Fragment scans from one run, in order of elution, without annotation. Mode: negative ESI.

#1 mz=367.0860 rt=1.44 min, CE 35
strong (>30%): 147.315 173.407
medium (5-30%): 147.288 147.297 147.305 147.325 147.333 147.343 257.491 367.085

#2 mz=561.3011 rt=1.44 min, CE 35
strong (>30%): 107.853 109.875 110.951 118.920 122.867 168.882 288.770 298.196 408.172

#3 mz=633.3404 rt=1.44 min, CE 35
strong (>30%): 78.088 148.978 176.186 198.767 216.152 328.185 596.111 615.828

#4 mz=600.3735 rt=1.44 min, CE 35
strong (>30%): 216.859 225.216 225.228 407.203 480.298 508.331 518.250 540.961 554.367

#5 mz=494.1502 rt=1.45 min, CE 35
strong (>30%): 125.018 225.999 316.048 358.096 402.974 448.145

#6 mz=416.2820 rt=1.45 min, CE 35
strong (>30%): 84.009 312.376
medium (5-30%): 155.047 282.194 379.789

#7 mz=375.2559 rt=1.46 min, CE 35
strong (>30%): 77.959 102.956 260.883 357.281
medium (5-30%): 94.912

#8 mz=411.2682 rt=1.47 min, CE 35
strong (>30%): 69.955 97.860 171.035 173.945 201.842 231.957 287.868 312.718 314.730

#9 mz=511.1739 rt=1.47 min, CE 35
strong (>30%): 315.061 333.072 465.169
medium (5-30%): 102.956 112.020 112.985 140.054 225.998 228.014 396.234

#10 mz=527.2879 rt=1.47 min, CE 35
strong (>30%): 391.232 481.281
medium (5-30%): 75.076 87.049 126.834 186.929 199.196 254.915 437.253 458.860

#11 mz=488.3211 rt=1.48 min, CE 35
strong (>30%): 73.059 84.009 88.923 154.184 155.850 170.173 237.048 254.865 285.178 469.703

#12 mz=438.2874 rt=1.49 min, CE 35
strong (>30%): 75.071 133.863 138.945 292.978 304.091 360.714

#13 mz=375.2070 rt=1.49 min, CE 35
strong (>30%): 89.114 102.956 142.176 293.917

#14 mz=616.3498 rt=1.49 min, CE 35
strong (>30%): 480.295 481.300 482.296 572.347
medium (5-30%): 93.054 155.098 330.376 446.423

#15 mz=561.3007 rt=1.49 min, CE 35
strong (>30%): 112.984 145.979 157.889 174.956 196.053 205.108 476.752

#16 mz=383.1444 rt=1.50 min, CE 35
strong (>30%): 69.920 72.065 84.009 127.902 301.071 360.870 370.212

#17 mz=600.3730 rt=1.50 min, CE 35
strong (>30%): 111.952 214.141 234.216 298.871 407.499 420.403 480.294 554.369

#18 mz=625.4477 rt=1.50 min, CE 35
strong (>30%): 197.937 221.154 236.104 237.843 293.175 336.128 348.839 392.933 447.159 458.310

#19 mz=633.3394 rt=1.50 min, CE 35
strong (>30%): 88.980 301.236 385.854 505.920

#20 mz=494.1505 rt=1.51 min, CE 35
strong (>30%): 70.994 116.114 346.357 413.902

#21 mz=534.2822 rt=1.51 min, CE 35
strong (>30%): 77.057 215.166 320.104 375.201 440.020 447.789 528.183

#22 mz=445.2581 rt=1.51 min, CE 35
strong (>30%): 68.995 112.985
weak (<5%): 173.407

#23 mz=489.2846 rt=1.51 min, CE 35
strong (>30%): 112.985
medium (5-30%): 68.995
weak (<5%): 338.093 381.379

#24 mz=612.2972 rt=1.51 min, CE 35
strong (>30%): 112.985
weak (<5%): 96.068 183.040 224.064 322.152

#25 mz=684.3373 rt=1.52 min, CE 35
strong (>30%): 112.985
weak (<5%): 80.988 96.881 140.944 239.774 346.172 483.279 647.272 672.908

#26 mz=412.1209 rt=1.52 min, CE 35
strong (>30%): 68.995 112.985

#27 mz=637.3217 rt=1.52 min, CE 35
strong (>30%): 112.985
medium (5-30%): 105.982 128.960 164.112 215.051 257.754 310.921 587.233

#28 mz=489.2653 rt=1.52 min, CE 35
strong (>30%): 112.985
medium (5-30%): 68.995
weak (<5%): 82.899 146.160 199.253 236.160 345.082 378.324 431.753 436.683

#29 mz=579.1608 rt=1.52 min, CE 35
strong (>30%): 112.985
medium (5-30%): 215.035 217.003 310.234 335.250 350.067 356.204

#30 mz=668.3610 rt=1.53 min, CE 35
strong (>30%): 112.985
medium (5-30%): 89.997 109.134 112.981 177.923 229.201 340.297 374.326 401.357 419.362

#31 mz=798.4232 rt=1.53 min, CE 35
strong (>30%): 112.985 163.896 186.987 202.897 282.882
medium (5-30%): 90.103 112.939 124.939 125.904

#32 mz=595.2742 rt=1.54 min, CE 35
strong (>30%): 112.985
medium (5-30%): 77.978 87.014 91.877 135.129 191.038 236.113 387.347 481.990

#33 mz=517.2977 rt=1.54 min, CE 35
strong (>30%): 112.985
medium (5-30%): 173.409
weak (<5%): 77.428 85.244 93.613 103.550 166.146 182.403 413.193

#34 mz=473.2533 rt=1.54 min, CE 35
strong (>30%): 112.985
medium (5-30%): 68.995
weak (<5%): 78.971 133.991 144.181 306.334

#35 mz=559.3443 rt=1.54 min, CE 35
strong (>30%): 112.985
medium (5-30%): 113.988
weak (<5%): 76.108 134.116 215.993 388.950 489.954

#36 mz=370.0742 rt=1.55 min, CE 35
strong (>30%): 68.995 112.985
weak (<5%): 95.995 145.827 194.940 213.827 347.148 351.863

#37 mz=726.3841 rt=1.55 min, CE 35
strong (>30%): 112.986
medium (5-30%): 97.935 155.069 172.185 215.083 257.251 259.749 295.314 544.193 655.042

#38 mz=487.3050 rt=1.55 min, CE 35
strong (>30%): 112.985
medium (5-30%): 68.995 101.075 110.908
weak (<5%): 172.086 182.092 184.914 252.298 468.950

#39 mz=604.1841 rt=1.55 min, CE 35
strong (>30%): 112.985 371.946
medium (5-30%): 211.896 227.785 366.740

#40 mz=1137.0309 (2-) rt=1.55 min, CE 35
strong (>30%): 173.405
medium (5-30%): 288.470 532.588 554.186 586.117 621.376 808.285 869.045 1091.037 1654.146

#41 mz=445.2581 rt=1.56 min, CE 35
strong (>30%): 68.995 112.985
weak (<5%): 173.402 173.411

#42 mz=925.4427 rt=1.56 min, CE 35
strong (>30%): 925.442
medium (5-30%): 135.929 161.183 193.040 221.164 268.237 415.712 455.432 651.564 820.419

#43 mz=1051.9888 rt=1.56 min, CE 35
strong (>30%): 184.983 229.169 283.202 319.305 522.855 697.758 785.911 804.266 980.630 1005.520

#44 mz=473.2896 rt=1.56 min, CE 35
strong (>30%): 68.995 112.985
weak (<5%): 158.018 174.080 202.902

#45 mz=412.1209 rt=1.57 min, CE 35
strong (>30%): 68.995 112.985

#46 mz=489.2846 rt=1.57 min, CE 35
strong (>30%): 112.985
medium (5-30%): 68.995
weak (<5%): 106.847 125.865 138.157 152.894 178.839 202.969 361.240 396.440

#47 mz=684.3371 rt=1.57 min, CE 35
strong (>30%): 112.985
medium (5-30%): 146.937 195.992 374.040
weak (<5%): 340.718

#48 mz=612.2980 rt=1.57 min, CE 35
strong (>30%): 112.985
medium (5-30%): 600.361 612.294
weak (<5%): 90.115 120.882 186.936

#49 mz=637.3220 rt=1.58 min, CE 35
strong (>30%): 112.985
medium (5-30%): 85.892 90.049 205.107 217.056 241.148 425.511 557.442 560.338 612.636

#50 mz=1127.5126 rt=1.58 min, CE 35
strong (>30%): 111.073 119.956 156.126 159.163 167.924 287.860 331.029 480.489 590.509 912.060

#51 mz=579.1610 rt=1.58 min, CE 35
strong (>30%): 112.985
medium (5-30%): 78.036 85.977 118.951 148.093 265.750 493.571 542.703

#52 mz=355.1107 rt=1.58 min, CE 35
strong (>30%): 68.995 112.985
weak (<5%): 97.084 97.091 342.300

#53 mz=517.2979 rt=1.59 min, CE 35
strong (>30%): 112.985
weak (<5%): 99.079 113.988 130.113 194.825 369.417 474.774

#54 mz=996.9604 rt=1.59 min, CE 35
strong (>30%): 154.163 164.157 360.813 382.828 538.917 663.960 873.150 928.980 950.462 979.025

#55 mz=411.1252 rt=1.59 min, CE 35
strong (>30%): 112.985
medium (5-30%): 68.995 243.851 284.073 370.720

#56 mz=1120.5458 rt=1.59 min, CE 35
strong (>30%): 120.047 130.861 174.123 510.579 584.323

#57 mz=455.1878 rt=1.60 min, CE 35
strong (>30%): 112.985
medium (5-30%): 68.995 188.040 409.242
weak (<5%): 73.987 85.916 146.880 233.800 295.681

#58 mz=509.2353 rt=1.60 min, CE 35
strong (>30%): 112.985 177.985 509.235
medium (5-30%): 92.030 112.955 176.893 247.093 466.149

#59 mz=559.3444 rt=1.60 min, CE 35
strong (>30%): 112.985
medium (5-30%): 113.988
weak (<5%): 109.066 149.895 154.112

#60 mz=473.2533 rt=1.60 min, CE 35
strong (>30%): 68.995 112.985
weak (<5%): 78.920 96.001 192.932 252.282

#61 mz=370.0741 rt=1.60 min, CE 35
strong (>30%): 68.995 112.985
weak (<5%): 62.887 73.886 75.013 79.101 131.992 164.988 189.153

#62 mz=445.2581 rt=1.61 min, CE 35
strong (>30%): 68.995 112.985

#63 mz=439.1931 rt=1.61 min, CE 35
strong (>30%): 68.995 112.985
medium (5-30%): 81.944 127.917 132.113 269.010 277.818 283.336 326.990 381.233

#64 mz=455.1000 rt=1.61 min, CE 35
strong (>30%): 112.985
medium (5-30%): 68.995 391.232 409.243
weak (<5%): 68.932 79.902 107.061 177.951 230.156 308.961

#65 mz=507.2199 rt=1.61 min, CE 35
strong (>30%): 112.985 175.097
medium (5-30%): 111.138 123.076 150.153 214.141 447.035 458.108

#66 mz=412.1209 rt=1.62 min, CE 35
strong (>30%): 68.995 112.985

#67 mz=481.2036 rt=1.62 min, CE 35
strong (>30%): 112.985
medium (5-30%): 68.995 85.916 97.979 146.957 155.150 321.157 345.319 347.869 481.203

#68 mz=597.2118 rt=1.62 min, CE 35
strong (>30%): 112.985
medium (5-30%): 297.835 483.220 533.878 539.400 551.291 564.536
weak (<5%): 106.078 173.213 514.107

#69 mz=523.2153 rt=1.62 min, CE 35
strong (>30%): 112.985
medium (5-30%): 116.880 165.158 458.329
weak (<5%): 221.077

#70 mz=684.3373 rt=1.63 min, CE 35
strong (>30%): 112.985
weak (<5%): 157.959 170.937 232.187 240.017 256.210 293.029 520.575 624.650 638.330

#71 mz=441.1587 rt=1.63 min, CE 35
strong (>30%): 112.985
medium (5-30%): 68.995
weak (<5%): 153.066 291.064 310.079 395.202 416.281

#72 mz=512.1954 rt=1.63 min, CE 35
strong (>30%): 112.985
medium (5-30%): 398.202 466.240
weak (<5%): 102.981 115.847 128.875 272.144 315.341

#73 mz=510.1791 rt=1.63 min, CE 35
strong (>30%): 112.985
weak (<5%): 253.084 282.238 308.167 360.138 369.069 396.188 464.227

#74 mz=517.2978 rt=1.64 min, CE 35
strong (>30%): 112.985
weak (<5%): 127.051 136.861 185.081 207.933 227.259 306.859 403.982 427.195 486.675

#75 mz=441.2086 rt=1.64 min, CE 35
strong (>30%): 112.985
medium (5-30%): 68.995
weak (<5%): 395.203

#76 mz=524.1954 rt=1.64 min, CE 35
strong (>30%): 112.985
weak (<5%): 71.033 96.960 101.043 103.108 121.076 358.991 382.165 410.167 478.241

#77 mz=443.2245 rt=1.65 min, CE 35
strong (>30%): 68.995 112.985
weak (<5%): 113.988 114.989 397.184 397.221

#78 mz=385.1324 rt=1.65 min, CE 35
strong (>30%): 68.995 112.985
medium (5-30%): 339.166
weak (<5%): 117.853 141.967 158.058 270.228 297.064 329.272

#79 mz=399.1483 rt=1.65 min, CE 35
strong (>30%): 68.995 112.985
weak (<5%): 66.061 134.935 147.875 239.811 282.924 353.181

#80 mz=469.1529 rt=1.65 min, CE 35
strong (>30%): 112.985
medium (5-30%): 68.995 424.219
weak (<5%): 139.051 145.086 153.066 226.155 283.134 293.223 344.087

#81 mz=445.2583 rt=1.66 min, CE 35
strong (>30%): 68.995 112.985
weak (<5%): 118.992 380.975 399.235

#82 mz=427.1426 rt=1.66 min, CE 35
strong (>30%): 112.985
medium (5-30%): 68.995
weak (<5%): 71.882 89.116 251.745 342.978

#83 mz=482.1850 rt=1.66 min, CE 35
strong (>30%): 112.985
medium (5-30%): 68.995 437.214
weak (<5%): 80.921 195.168 225.964 294.796 385.120

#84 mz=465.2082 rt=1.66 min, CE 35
strong (>30%): 112.985
medium (5-30%): 68.995 269.162 329.231 351.213 419.206 465.208
weak (<5%): 127.051 157.027 241.128

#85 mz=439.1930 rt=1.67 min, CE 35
strong (>30%): 68.995 112.985
medium (5-30%): 393.178
weak (<5%): 153.066 210.230 245.059 245.076 316.944 357.736 439.194

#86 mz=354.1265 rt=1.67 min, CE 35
strong (>30%): 68.995 112.985
weak (<5%): 110.024 169.086 188.989 249.983

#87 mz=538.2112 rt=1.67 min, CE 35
strong (>30%): 112.985
medium (5-30%): 153.066 330.157 353.234 355.325 413.034 459.838 462.225 492.256 536.093

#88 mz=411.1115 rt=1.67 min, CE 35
strong (>30%): 68.995 112.985
weak (<5%): 110.975 127.050 154.042 183.191 205.178 282.703 339.833 365.181

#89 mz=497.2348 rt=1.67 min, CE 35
strong (>30%): 112.985 451.229 451.266
medium (5-30%): 153.066 295.176 299.171 407.201 451.198 451.328 453.244

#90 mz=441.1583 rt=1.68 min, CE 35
strong (>30%): 68.995 112.985
medium (5-30%): 395.201
weak (<5%): 212.103 275.115 283.110 323.245 393.750 429.426

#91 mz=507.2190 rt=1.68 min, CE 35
strong (>30%): 112.985 145.086 168.988 175.097 318.803 318.979 354.239 392.974 461.215 461.253

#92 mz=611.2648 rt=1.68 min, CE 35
strong (>30%): 112.985
medium (5-30%): 299.171 328.314 410.225 518.972 565.268 565.312

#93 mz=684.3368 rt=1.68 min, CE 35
strong (>30%): 112.985 168.988 368.975 376.855 384.149 456.541 638.289 638.372
medium (5-30%): 81.946

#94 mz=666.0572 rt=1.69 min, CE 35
strong (>30%): 666.057
weak (<5%): 184.039 221.059 249.054 358.999 486.030 515.043 620.064 636.059 652.054

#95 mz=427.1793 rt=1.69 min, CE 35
strong (>30%): 68.995 112.985
medium (5-30%): 84.021 96.960 169.061 240.134 342.977 353.218 381.190 381.213

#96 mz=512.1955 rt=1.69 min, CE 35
strong (>30%): 112.985
medium (5-30%): 82.007 93.962 106.913 153.066 168.077 179.086 327.216 466.237

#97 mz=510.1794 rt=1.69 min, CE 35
strong (>30%): 112.985
medium (5-30%): 93.969 230.791 249.186 277.796 311.744 321.926 394.868 410.352 464.268

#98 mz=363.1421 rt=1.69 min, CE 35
strong (>30%): 168.988 318.978
medium (5-30%): 61.988 118.992 297.155 299.171 327.166 327.218
weak (<5%): 127.051 309.156

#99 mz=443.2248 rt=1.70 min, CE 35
strong (>30%): 68.995 112.985 397.224
medium (5-30%): 143.081 172.844 234.197 365.181 391.295 397.183 427.396

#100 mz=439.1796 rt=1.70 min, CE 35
strong (>30%): 112.985
medium (5-30%): 68.995 129.944 145.163 213.852 230.795

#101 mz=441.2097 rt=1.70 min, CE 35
strong (>30%): 68.995 112.985
medium (5-30%): 96.959 153.066 394.379 395.195 419.224
weak (<5%): 97.906 170.056 322.121

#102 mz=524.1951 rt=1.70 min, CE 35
strong (>30%): 112.985 393.978
medium (5-30%): 96.959 118.986 165.066 170.163 179.161 212.103

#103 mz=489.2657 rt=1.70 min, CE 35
strong (>30%): 68.995 112.985 453.245
medium (5-30%): 100.933 184.127 340.887 383.192 426.236 443.191 453.280

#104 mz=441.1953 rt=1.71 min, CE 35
strong (>30%): 112.985
medium (5-30%): 68.995 139.050 174.171 205.132 240.134 339.205 378.901 395.202 407.906

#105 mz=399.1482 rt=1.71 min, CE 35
strong (>30%): 112.985 139.051 303.986 321.155 353.181 353.218
medium (5-30%): 68.995 155.082 169.098 313.832

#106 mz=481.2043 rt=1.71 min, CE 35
strong (>30%): 112.985 435.237
medium (5-30%): 70.882 74.078 96.960 240.136 311.220 338.742 435.203

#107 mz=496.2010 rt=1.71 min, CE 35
strong (>30%): 88.917 112.985 153.066 173.006 257.255 309.688 311.221 383.355 450.235 490.958

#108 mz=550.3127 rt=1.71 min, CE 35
strong (>30%): 222.124 240.133 309.206 474.233 504.246
medium (5-30%): 188.781 262.113 293.176 321.885 520.290

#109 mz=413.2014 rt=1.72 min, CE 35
strong (>30%): 168.989 368.975
medium (5-30%): 112.985 118.992 218.985 367.197 367.235
weak (<5%): 68.995 196.983 367.159

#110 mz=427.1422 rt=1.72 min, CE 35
strong (>30%): 112.985 381.213
medium (5-30%): 68.995 85.081 127.050 139.051 169.097 349.187 367.223 397.807

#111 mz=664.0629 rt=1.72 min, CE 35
strong (>30%): 664.063
weak (<5%): 184.039 221.059 249.055 265.146 357.005 606.118 618.070 634.066 650.057

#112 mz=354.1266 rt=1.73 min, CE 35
strong (>30%): 68.995 112.985 336.222
medium (5-30%): 72.010 182.085

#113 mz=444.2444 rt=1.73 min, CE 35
strong (>30%): 112.985 380.975 399.238
medium (5-30%): 100.933 169.097 240.133 323.170 339.165 399.201 399.278

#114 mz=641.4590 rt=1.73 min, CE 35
strong (>30%): 265.146 297.151 309.206 329.231 595.321
medium (5-30%): 96.960 297.193 311.220 411.938 641.462

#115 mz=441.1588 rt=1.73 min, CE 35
strong (>30%): 112.985
medium (5-30%): 68.995 113.071 139.051 145.143 322.747 363.202 394.434 395.204 395.229

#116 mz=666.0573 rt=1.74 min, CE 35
strong (>30%): 666.057
weak (<5%): 184.039 221.060 249.055 358.999 515.043 543.039 620.064 636.060 652.055

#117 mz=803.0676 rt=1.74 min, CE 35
strong (>30%): 803.068
medium (5-30%): 756.066
weak (<5%): 109.915 153.191 153.199 180.962 183.913 265.146 289.719 528.592

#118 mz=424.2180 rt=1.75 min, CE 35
strong (>30%): 112.985 158.093 199.121 200.103 212.139 359.992 378.216 396.223 422.149 424.218

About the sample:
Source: Homo sapiens
Acquired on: Obitrap ID-X Tribrid
Decomposition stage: Fresh
Clinical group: deceased body donor
Method: HILIC, negative ESI, metabolomics
Material: tibial bone
Time: 2-10 days (fresh, pre-placement)
Title: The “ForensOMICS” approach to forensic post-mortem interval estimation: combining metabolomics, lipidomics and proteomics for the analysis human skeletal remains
